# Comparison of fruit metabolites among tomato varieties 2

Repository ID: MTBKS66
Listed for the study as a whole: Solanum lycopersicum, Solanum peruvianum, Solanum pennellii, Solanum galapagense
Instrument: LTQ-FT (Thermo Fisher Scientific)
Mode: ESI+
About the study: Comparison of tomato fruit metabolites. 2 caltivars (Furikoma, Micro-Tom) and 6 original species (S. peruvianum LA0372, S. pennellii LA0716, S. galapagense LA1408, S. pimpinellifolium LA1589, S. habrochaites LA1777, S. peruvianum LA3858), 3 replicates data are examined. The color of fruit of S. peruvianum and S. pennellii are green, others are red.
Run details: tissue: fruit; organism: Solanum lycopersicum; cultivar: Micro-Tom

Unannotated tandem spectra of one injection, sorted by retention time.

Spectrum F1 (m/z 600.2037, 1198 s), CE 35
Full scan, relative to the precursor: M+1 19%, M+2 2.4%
462.110 | 11; 486.031 | 4; 516.178 | 6; 528.126 | 6; 545.981 | 6; 564.128 | 95; 582.001 | 100

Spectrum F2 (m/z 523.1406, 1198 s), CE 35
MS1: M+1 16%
234.120 | 5; 251.082 | 100; 273.130 | 12

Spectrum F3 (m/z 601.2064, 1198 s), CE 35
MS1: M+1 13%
463.191 | 10; 480.958 | 5; 516.955 | 4; 529.149 | 10; 547.175 | 9; 563.179 | 6; 565.056 | 90; 582.942 | 100

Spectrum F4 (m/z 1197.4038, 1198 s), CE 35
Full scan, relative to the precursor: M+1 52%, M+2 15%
458.404 | 42; 514.233 | 4; 578.445 | 18; 579.678 | 14; 603.632 | 24; 630.237 | 34; 704.356 | 10; 722.644 | 9; 738.335 | 28; 740.534 | 58; 741.611 | 71; 805.269 | 7; 873.479 | 25; 889.366 | 8; 1028.382 | 10; 1032.311 | 17; 1033.101 | 12; 1033.706 | 4; 1034.730 | 35; 1058.468 | 11; 1065.636 | 100; 1077.168 | 14; 1136.603 | 14; 1161.418 | 9; 1179.750 | 12

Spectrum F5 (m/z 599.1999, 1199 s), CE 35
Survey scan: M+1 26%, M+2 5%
461.153 | 14; 478.960 | 7; 485.136 | 5; 514.944 | 4; 527.088 | 10; 545.088 | 10; 563.098 | 100; 580.966 | 100

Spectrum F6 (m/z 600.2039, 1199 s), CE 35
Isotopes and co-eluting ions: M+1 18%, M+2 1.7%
462.036 | 17; 515.956 | 7; 527.921 | 7; 546.101 | 8; 564.155 | 100; 582.027 | 100

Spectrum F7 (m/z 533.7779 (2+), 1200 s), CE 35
173.220 | 10; 191.197 | 19; 209.096 | 16; 262.919 | 7; 268.174 | 8; 283.411 | 5; 285.129 | 5; 286.439 | 5; 309.223 | 8; 318.252 | 6; 371.309 | 11; 375.227 | 8; 382.756 | 5; 404.620 | 7; 413.410 | 12; 428.225 | 7; 443.260 | 9; 444.204 | 13; 447.066 | 7; 460.432 | 9; 466.633 | 21; 472.625 | 6; 473.551 | 6; 484.501 | 6; 489.249 | 100; 490.215 | 25; 497.578 | 35; 505.479 | 9; 506.311 | 6; 511.766 | 10; 515.231 | 29; 516.194 | 22; 517.299 | 6; 729.748 | 7; 740.299 | 5; 883.477 | 6

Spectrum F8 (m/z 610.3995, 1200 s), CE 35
398.301 | 5; 449.269 | 5; 592.382 | 100

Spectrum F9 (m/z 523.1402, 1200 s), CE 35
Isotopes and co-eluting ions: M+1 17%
234.090 | 5; 251.125 | 100; 273.132 | 12

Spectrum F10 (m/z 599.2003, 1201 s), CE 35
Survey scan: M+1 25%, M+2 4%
461.089 | 15; 479.068 | 8; 485.093 | 5; 514.970 | 4; 527.159 | 11; 545.051 | 12; 563.119 | 100; 581.051 | 99

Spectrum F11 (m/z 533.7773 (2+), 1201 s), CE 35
185.157 | 14; 234.258 | 16; 260.169 | 13; 268.456 | 23; 286.070 | 78; 302.998 | 17; 308.869 | 14; 318.222 | 19; 329.153 | 27; 370.964 | 69; 387.253 | 76; 401.425 | 33; 404.220 | 31; 432.542 | 28; 443.361 | 54; 444.546 | 18; 466.470 | 23; 480.243 | 27; 489.259 | 100; 490.376 | 40; 497.094 | 18; 498.325 | 30; 500.841 | 30; 502.034 | 28; 506.298 | 14; 511.410 | 24; 515.295 | 50; 516.389 | 42; 516.992 | 17; 524.513 | 49; 525.339 | 27; 674.706 | 16; 687.551 | 21; 697.581 | 17; 757.236 | 21; 868.818 | 14

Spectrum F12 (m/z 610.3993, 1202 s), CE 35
397.208 | 5; 398.240 | 7; 448.212 | 6; 449.203 | 6; 592.387 | 100

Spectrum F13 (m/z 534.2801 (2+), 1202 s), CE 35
162.926 | 8; 191.205 | 12; 191.991 | 13; 285.102 | 9; 286.179 | 56; 296.570 | 10; 317.316 | 21; 335.042 | 19; 349.814 | 10; 352.919 | 52; 354.172 | 13; 369.072 | 14; 371.506 | 9; 372.259 | 32; 381.300 | 10; 387.357 | 36; 404.708 | 17; 406.465 | 10; 422.032 | 14; 429.418 | 14; 448.140 | 9; 452.869 | 34; 467.918 | 8; 475.227 | 18; 480.919 | 13; 484.472 | 8; 487.332 | 14; 489.988 | 33; 498.609 | 30; 503.707 | 9; 516.305 | 100; 517.151 | 83; 560.232 | 9; 593.984 | 12; 610.469 | 15; 738.293 | 10

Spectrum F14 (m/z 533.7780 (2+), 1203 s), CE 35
184.278 | 10; 185.232 | 8; 190.744 | 20; 209.226 | 18; 250.356 | 16; 251.355 | 10; 279.158 | 8; 286.362 | 13; 308.198 | 17; 309.307 | 8; 325.158 | 9; 362.696 | 9; 370.972 | 33; 371.611 | 18; 372.233 | 18; 387.189 | 44; 406.350 | 19; 425.582 | 13; 428.344 | 20; 443.782 | 29; 447.598 | 14; 452.150 | 15; 453.774 | 18; 466.526 | 15; 484.222 | 49; 486.119 | 8; 487.273 | 23; 489.354 | 100; 490.197 | 51; 497.229 | 40; 497.961 | 37; 515.147 | 66; 516.203 | 57; 517.226 | 20; 697.083 | 10; 903.322 | 15

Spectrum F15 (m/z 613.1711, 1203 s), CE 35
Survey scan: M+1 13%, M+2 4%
303.069 | 100; 304.079 | 80; 305.132 | 98; 448.217 | 8; 465.006 | 7; 466.078 | 15; 467.087 | 31; 594.286 | 6

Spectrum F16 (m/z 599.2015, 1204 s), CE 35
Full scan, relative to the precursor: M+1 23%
171.070 | 23; 228.197 | 22; 246.155 | 69; 288.297 | 17; 300.976 | 16; 348.076 | 37; 403.016 | 15; 413.232 | 12; 437.123 | 47; 448.959 | 28; 454.938 | 32; 470.259 | 27; 472.925 | 31; 480.941 | 50; 482.305 | 100; 489.217 | 35; 493.088 | 60; 515.852 | 10; 555.502 | 38; 557.496 | 42; 562.901 | 34; 571.082 | 38; 579.993 | 23; 581.114 | 38

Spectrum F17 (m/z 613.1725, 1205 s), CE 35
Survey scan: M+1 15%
303.143 | 99; 304.103 | 76; 305.129 | 100; 448.237 | 6; 449.036 | 5; 451.086 | 4; 465.024 | 7; 466.163 | 15; 467.146 | 31

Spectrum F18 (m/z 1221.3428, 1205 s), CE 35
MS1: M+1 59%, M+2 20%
442.937 | 6; 457.140 | 4; 576.921 | 4; 616.049 | 5; 626.032 | 5; 778.229 | 5; 856.144 | 6; 877.952 | 26; 889.890 | 10; 956.717 | 6; 977.722 | 13; 979.085 | 8; 990.083 | 32; 1089.900 | 100

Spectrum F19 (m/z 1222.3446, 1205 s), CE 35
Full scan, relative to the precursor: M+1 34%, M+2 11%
663.884 | 6; 766.141 | 7; 778.010 | 23; 779.057 | 15; 858.104 | 5; 867.085 | 8; 878.024 | 34; 879.036 | 7; 890.006 | 38; 904.018 | 5; 957.347 | 7; 969.591 | 7; 977.993 | 26; 990.086 | 32; 1090.010 | 100; 1090.981 | 13

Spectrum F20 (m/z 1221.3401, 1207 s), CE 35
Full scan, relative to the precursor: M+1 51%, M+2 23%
531.001 | 13; 666.136 | 24; 667.242 | 4; 758.044 | 5; 765.875 | 16; 767.079 | 5; 778.038 | 8; 857.797 | 6; 866.534 | 6; 877.934 | 21; 889.925 | 18; 977.788 | 50; 989.850 | 83; 1059.411 | 7; 1089.429 | 40; 1090.083 | 100; 1176.968 | 19

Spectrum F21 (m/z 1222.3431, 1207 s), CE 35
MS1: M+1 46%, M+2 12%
651.819 | 8; 777.936 | 18; 779.103 | 8; 810.796 | 7; 866.114 | 12; 877.982 | 32; 890.129 | 58; 893.592 | 9; 958.818 | 10; 966.980 | 6; 977.732 | 46; 979.086 | 38; 990.078 | 97; 990.991 | 18; 1070.253 | 8; 1089.999 | 100; 1091.071 | 10; 1107.938 | 10; 1203.952 | 6

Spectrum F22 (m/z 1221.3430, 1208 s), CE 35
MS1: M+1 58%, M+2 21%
570.495 | 7; 653.820 | 4; 765.989 | 10; 774.738 | 5; 778.031 | 10; 798.719 | 5; 877.966 | 15; 977.836 | 11; 978.767 | 9; 989.943 | 52; 1059.583 | 6; 1089.864 | 100

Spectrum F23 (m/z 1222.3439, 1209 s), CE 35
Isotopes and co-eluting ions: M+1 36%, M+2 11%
422.217 | 4; 440.764 | 6; 453.845 | 4; 465.072 | 6; 471.007 | 5; 665.775 | 7; 718.783 | 4; 720.218 | 5; 767.945 | 4; 778.023 | 33; 857.836 | 7; 878.125 | 11; 978.594 | 7; 980.173 | 7; 989.982 | 33; 991.032 | 9; 1089.990 | 100; 1091.002 | 8; 1107.933 | 5

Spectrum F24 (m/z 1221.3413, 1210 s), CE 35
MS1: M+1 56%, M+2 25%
459.120 | 5; 646.147 | 6; 758.002 | 9; 766.081 | 9; 766.973 | 8; 866.013 | 14; 866.842 | 5; 877.868 | 24; 889.945 | 13; 961.674 | 7; 978.106 | 31; 990.208 | 62; 1073.685 | 16; 1089.996 | 100

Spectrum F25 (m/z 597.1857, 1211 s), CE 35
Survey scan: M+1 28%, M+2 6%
273.199 | 67; 417.115 | 18; 434.495 | 9; 435.102 | 100; 578.768 | 4

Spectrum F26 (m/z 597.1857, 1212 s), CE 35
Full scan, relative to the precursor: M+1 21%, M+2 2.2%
273.102 | 60; 417.150 | 15; 434.999 | 100; 579.127 | 4

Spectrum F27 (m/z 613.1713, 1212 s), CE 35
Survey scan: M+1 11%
303.130 | 100; 304.105 | 79; 305.184 | 93; 448.228 | 13; 450.209 | 5; 451.195 | 7; 465.015 | 7; 466.120 | 15; 467.088 | 33

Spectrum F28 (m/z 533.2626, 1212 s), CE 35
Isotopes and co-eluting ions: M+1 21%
175.146 | 22; 191.155 | 86; 208.873 | 78; 258.221 | 18; 278.893 | 26; 308.275 | 10; 322.074 | 23; 334.412 | 10; 352.695 | 43; 362.957 | 25; 370.911 | 97; 385.141 | 10; 404.075 | 52; 414.870 | 19; 433.326 | 14; 449.510 | 11; 452.082 | 31; 455.513 | 38; 457.089 | 13; 460.032 | 39; 462.690 | 11; 466.295 | 55; 470.171 | 15; 471.379 | 20; 480.842 | 16; 485.233 | 16; 486.332 | 11; 489.286 | 100; 490.214 | 17; 497.147 | 22; 507.135 | 14; 512.402 | 34; 515.008 | 40; 516.267 | 31; 517.313 | 21; 525.084 | 88

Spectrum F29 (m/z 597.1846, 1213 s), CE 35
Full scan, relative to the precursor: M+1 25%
273.140 | 62; 417.175 | 16; 434.964 | 100; 578.322 | 6; 579.096 | 7

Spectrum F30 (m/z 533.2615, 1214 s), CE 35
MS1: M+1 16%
209.226 | 40; 213.255 | 9; 258.115 | 20; 283.225 | 6; 285.295 | 6; 302.995 | 7; 353.261 | 13; 365.153 | 9; 370.284 | 39; 371.164 | 25; 402.138 | 14; 403.300 | 18; 404.352 | 10; 413.214 | 6; 433.144 | 7; 437.138 | 10; 447.150 | 8; 451.831 | 32; 455.227 | 8; 456.755 | 6; 459.763 | 11; 466.335 | 41; 466.981 | 8; 471.496 | 11; 479.488 | 6; 480.283 | 10; 487.310 | 6; 489.177 | 100; 495.333 | 17; 496.989 | 10; 504.271 | 6; 510.725 | 6; 514.493 | 28; 515.238 | 77; 520.771 | 13; 524.192 | 8
